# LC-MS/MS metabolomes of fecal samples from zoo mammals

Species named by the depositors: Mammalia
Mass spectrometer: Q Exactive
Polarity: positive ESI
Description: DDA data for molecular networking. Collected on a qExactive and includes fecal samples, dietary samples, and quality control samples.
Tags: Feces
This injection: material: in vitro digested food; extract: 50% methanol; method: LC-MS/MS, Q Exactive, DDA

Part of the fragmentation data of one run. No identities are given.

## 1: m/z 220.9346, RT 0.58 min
m/z	Abund
62.9819	94
82.9449	652
90.9767	1000
92.9812	41
159.0503	97
160.0538	194
178.0645	90
202.8863	184
203.0526	381

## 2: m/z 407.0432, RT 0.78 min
m/z	Abund
102.0549	30
119.0190	34
145.0344	71
171.0502	31
185.0655	150
187.0448	35
189.0241	86
195.0502	104
201.0605	39
211.0447	49
213.0606	202
215.0162	1000
215.0381	52
216.0194	32
229.0564	38
236.0761	30
239.0399	118
257.0500	94
283.0291	43

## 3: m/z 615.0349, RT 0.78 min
m/z	Abund
84.9598	108
116.9857	107
134.9964	99
143.0014	280
161.0120	499
163.0278	78
179.0226	84
184.0277	91
186.9911	321
205.0018	896
211.0278	87
223.0125	783
228.0175	135
229.0383	144
248.9916	1000
255.0170	89
267.0022	985
272.0078	191
273.0283	93
273.1188	109
275.0068	79
290.0183	124
299.1347	212
317.0186	131
337.0070	89
361.0061	109
386.9867	87
404.9975	250

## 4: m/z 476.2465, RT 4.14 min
m/z	Abund
62.0331	33
72.0808	58
107.0855	46
223.8401	39
250.7618	46
250.9084	46
253.9065	41
476.2438	1000

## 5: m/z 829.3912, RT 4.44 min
m/z	Abund
120.0808	81
137.0708	46
146.0600	103
222.1600	34
250.1548	1000
251.1578	46
310.1910	127
338.1856	106

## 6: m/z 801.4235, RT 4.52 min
m/z	Abund
61.9619	21
214.8648	22
343.1894	25
493.1530	149
514.3474	25
654.3735	31
655.3720	161
801.4221	1000

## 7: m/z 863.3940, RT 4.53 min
m/z	Abund
332.0018	33
345.2101	60
361.2034	40
363.2208	190
412.7296	37
506.2498	59
507.2635	109
525.2735	1000
526.2753	51
530.7347	35
711.8184	31

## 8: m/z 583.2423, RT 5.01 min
m/z	Abund
289.1475	54
307.1580	33
339.1635	39
353.1779	376
357.1739	304
371.1477	39
371.1888	1000
372.1932	102
375.1839	561
376.1870	56
389.1993	399
393.1935	192
399.1837	33
412.2150	117
417.1943	180

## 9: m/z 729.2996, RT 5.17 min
m/z	Abund
64.0143	38
88.8842	43
158.9963	665
177.0070	602
185.0123	476
200.0228	45
201.0081	45
203.0220	449
219.0173	1000
226.0385	91
237.0275	83
243.0169	108
245.0328	969
261.0282	299
276.3148	56
279.0379	579
287.3239	42
302.0554	75
345.0483	77
359.1886	255
363.0592	561
373.2046	352
377.2004	88
391.2158	225
401.1980	98
419.2130	73
422.4594	50

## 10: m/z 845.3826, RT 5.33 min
m/z	Abund
293.1782	33
317.1789	90
327.1990	56
329.1788	47
345.2097	347
387.2206	71
489.2521	134
507.2626	1000
508.2667	79

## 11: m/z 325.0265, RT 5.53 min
m/z	Abund
56.9653	66
84.9597	59
125.0599	48
125.0688	42
145.1020	46
242.1051	68
260.1176	365
261.1187	60
266.9207	80
271.9947	53
278.1260	61
279.0219	58
284.2959	190
297.0316	1000
298.0326	77
299.0110	71
315.0420	728
320.0475	193

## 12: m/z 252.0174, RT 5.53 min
m/z	Abund
84.9597	47
107.0853	49
131.0489	98
138.1605	42
228.0219	181
229.0007	1000
229.0199	159
230.0012	302
230.9990	290
247.0123	446
252.0167	73

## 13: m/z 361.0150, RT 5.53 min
m/z	Abund
56.9651	48
143.8391	34
233.0332	41
279.0209	51
285.9714	38
296.9737	437
297.0311	1000
300.9325	40
314.9844	301
315.0418	588
317.0215	48
320.0490	83
328.8306	36
337.9981	142
338.0586	90
361.0162	37

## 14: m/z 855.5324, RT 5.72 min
m/z	Abund
355.2615	81
447.2460	921
448.2509	50
465.2520	1000
466.2555	79
483.2605	71
488.2667	141

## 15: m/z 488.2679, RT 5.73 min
m/z	Abund
429.2301	62
447.2412	577
448.2464	46
465.2521	1000
466.2554	84
483.2616	52
488.2679	172

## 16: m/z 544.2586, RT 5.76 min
m/z	Abund
170.8673	37
253.1940	66
268.8074	38
382.1591	60
390.1627	70
396.1737	49
398.1911	45
404.1812	199
406.1544	44
408.1751	409
409.1815	65
422.1918	164
424.1704	167
426.1846	1000
427.1907	184
440.1632	64
444.1959	338
445.2026	46
462.2072	85
463.2129	52

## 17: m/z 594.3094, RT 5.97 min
m/z	Abund
243.7287	16
464.1881	17
534.2200	16
576.2947	129
594.3096	1000

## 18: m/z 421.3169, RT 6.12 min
m/z	Abund
98.9840	67
155.0106	262
183.0414	354
376.2589	1000
377.2613	76

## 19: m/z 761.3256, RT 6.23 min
m/z	Abund
158.9962	107
170.9959	81
177.0071	70
189.0072	67
199.0275	56
201.0071	58
203.0228	52
219.0173	100
231.0180	53
237.0272	52
261.0280	434
275.0431	236
279.0387	388
291.0384	105
293.0539	780
297.0499	135
302.0546	71
309.0485	119
311.0652	281
316.0699	79
317.1787	179
321.0489	1000
322.0529	31
334.0791	72
339.0595	67
362.0758	57
437.0944	59
455.1071	231

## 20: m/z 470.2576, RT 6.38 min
m/z	Abund
80.9479	81
411.2197	125
429.2315	629
430.2368	63
435.2491	30
447.2419	1000
448.2448	91
452.2461	39
465.2517	134
470.2578	197

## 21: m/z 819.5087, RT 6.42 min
m/z	Abund
411.2199	34
429.2309	563
447.2411	1000
448.2421	78
465.2525	174
470.2577	203

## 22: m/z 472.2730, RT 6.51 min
m/z	Abund
413.2350	76
431.2448	347
449.2568	1000
450.2609	62
467.2667	64
472.2722	140

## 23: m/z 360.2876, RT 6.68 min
m/z	Abund
81.0698	735
82.0731	395
95.0854	677
96.0888	472
107.0854	421
109.1011	668
110.1044	579
121.1010	443
122.1043	414
134.1044	349
135.1167	582
136.1201	653
147.1169	356
148.1201	524
149.1324	396
150.1357	598
162.1358	592
176.1514	374
216.1825	648
217.1856	567
222.1569	495
223.1593	455
248.1724	596
249.1752	748
262.1881	359
263.1911	516
277.2065	502
360.2877	1000

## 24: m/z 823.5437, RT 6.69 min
m/z	Abund
413.2382	49
415.2813	61
431.2520	375
449.2568	1000
450.2610	77
467.2675	212
472.2729	165

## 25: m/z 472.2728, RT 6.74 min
m/z	Abund
80.9479	214
395.2276	46
413.2365	234
431.1933	38
431.2453	519
432.2485	38
436.2516	40
437.2620	41
449.2569	1000
450.2626	58
454.2650	33
467.2680	174
472.2703	149

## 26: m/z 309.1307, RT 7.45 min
m/z	Abund
202.8949	314
203.8957	62
210.9230	32
220.9060	1000
221.9063	514
222.9048	141
225.9125	57
226.9123	36
238.9164	269
239.9171	66
243.9201	210
244.9224	145
261.8864	31
309.1313	411

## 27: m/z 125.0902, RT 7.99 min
m/z	Abund
83.0603	308
84.0445	46
107.0605	42
125.0905	1000

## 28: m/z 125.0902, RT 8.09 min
m/z	Abund
83.0603	307
84.0444	36
107.0603	73
125.0905	1000

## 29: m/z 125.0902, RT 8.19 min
m/z	Abund
83.0603	288
84.0442	35
107.0604	70
125.0906	1000

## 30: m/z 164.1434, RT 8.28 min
m/z	Abund
122.0964	97
123.0916	874
124.0870	198
124.0951	34
164.1433	1000

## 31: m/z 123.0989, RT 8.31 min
m/z	Abund
82.0651	1000
83.0604	478

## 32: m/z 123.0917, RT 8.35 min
m/z	Abund
82.0651	17
123.0916	1000

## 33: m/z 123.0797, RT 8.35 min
m/z	Abund
82.0652	1000

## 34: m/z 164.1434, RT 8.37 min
m/z	Abund
122.0964	87
123.0916	1000
124.0870	147
124.0952	45
164.1434	999

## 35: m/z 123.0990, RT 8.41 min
m/z	Abund
82.0651	1000

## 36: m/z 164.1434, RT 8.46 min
m/z	Abund
122.0961	60
123.0916	1000
124.0871	189
124.0952	46
164.1434	719

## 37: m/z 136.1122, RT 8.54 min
m/z	Abund
121.0886	38
136.1121	1000

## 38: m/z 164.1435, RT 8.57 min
m/z	Abund
122.0966	57
123.0916	1000
124.0868	77
124.0952	44
164.1433	511

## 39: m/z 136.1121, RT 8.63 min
m/z	Abund
121.0885	38
136.1121	1000

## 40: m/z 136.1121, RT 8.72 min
m/z	Abund
121.0885	35
136.1120	1000

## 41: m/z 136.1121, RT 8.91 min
m/z	Abund
121.0884	32
136.1121	1000

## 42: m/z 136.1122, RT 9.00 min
m/z	Abund
121.0884	25
136.1121	1000

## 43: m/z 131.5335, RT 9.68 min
m/z	Abund
78.9989	61
83.8770	36
87.0039	154
88.0042	1000
89.0019	163
97.0095	896
98.0072	150
106.0147	81
109.0348	33
111.0203	385
112.0179	46
115.9639	140
120.0253	53

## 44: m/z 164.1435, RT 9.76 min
m/z	Abund
123.0917	1000
124.0953	45
164.1434	592

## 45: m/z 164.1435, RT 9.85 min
m/z	Abund
123.0916	1000
124.0952	44
164.1434	793

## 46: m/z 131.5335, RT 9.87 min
m/z	Abund
87.0041	203
88.0042	887
89.0020	140
97.0095	1000
98.0071	142
100.0141	44
106.0146	46
111.0201	308
112.0180	97
113.9630	39
115.9640	271
116.9718	58

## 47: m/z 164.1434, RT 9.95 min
m/z	Abund
122.0964	43
123.0916	1000
124.0950	45
164.1433	894

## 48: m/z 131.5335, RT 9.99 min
m/z	Abund
87.0042	143
88.0042	950
89.0019	125
97.0095	1000
98.0072	159
100.0138	110
106.0148	65
111.0203	350
112.0180	58
115.9639	331
116.9716	36
117.9595	36

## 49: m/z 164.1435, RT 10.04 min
m/z	Abund
123.0916	855
124.0950	42
164.1434	1000

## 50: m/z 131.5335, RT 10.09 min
m/z	Abund
57.0702	50
74.0963	64
75.0998	41
78.9993	38
87.0041	64
87.0127	33
88.0042	1000
88.9897	37
89.0019	286
97.0094	961
98.0069	124
106.0146	133
111.0200	474
115.9641	235
117.9593	44
120.0256	40

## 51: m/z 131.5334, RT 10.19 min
m/z	Abund
57.0701	37
75.0999	56
88.0043	1000
89.0020	395
97.0096	752
98.0070	221
100.0137	49
106.0151	102
111.0203	300
115.9640	281
116.9721	69
